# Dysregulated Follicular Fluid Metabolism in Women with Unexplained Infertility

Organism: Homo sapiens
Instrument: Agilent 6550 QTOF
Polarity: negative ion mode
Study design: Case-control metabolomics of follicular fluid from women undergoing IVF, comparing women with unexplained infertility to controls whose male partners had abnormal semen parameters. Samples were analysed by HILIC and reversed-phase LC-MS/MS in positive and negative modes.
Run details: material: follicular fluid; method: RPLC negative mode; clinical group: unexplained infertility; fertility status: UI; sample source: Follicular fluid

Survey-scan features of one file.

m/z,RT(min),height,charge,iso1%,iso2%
481.3111,12.53,1.7e3,-,-,-
853.0248,12.62,3.2e3,-,-,-
925.0287,12.62,2.9e3,-,-,-
895.6023,12.62,2.6e3,-,-,-
659.0152,12.68,4.1e3,-,-,-
793.0210,12.68,4.1e3,-,-,-
542.8468,12.68,3.8e3,-,-,-
789.0190,12.68,3.7e3,-,-,-
763.0201,12.68,3.6e3,-,-,-
821.0239,12.68,3.4e3,-,-,-
817.0233,12.68,3.3e3,-,-,-
795.5390,12.68,3.3e3,1,71,-
785.0226,12.68,3.3e3,-,-,-
893.6021,12.68,3.2e3,-,-,-
959.0311,12.68,2.8e3,-,-,-
800.6719,12.68,2.8e3,-,-,-
919.0280,12.68,2.7e3,-,-,-
913.0287,12.68,2.7e3,-,-,-
191.0162,12.68,2.1e3,-,-,-
751.0196,12.74,3.9e3,-,-,-
731.0155,12.74,3.9e3,-,-,-
783.0217,12.74,3.8e3,-,-,-
735.0186,12.74,3.7e3,-,-,-
769.0191,12.74,3.7e3,-,-,-
773.0206,12.74,3.6e3,-,-,-
777.0213,12.74,3.6e3,-,-,-
767.0207,12.74,3.5e3,-,-,-
837.0211,12.74,3.4e3,-,-,-
865.0257,12.74,3.3e3,-,-,-
233.0019,12.74,3.2e3,-,-,-
238.9939,12.74,2.8e3,-,-,-
964.5641,12.74,2.0e3,-,-,-
667.0166,12.81,4.1e3,-,-,-
691.0171,12.81,4.1e3,-,-,-
725.0179,12.81,4.0e3,-,-,-
741.0191,12.81,3.7e3,-,-,-
745.0157,12.81,3.7e3,-,-,-
256.9931,12.81,3.6e3,-,-,-
809.0225,12.81,3.4e3,-,-,-
953.0301,12.81,2.7e3,-,-,-
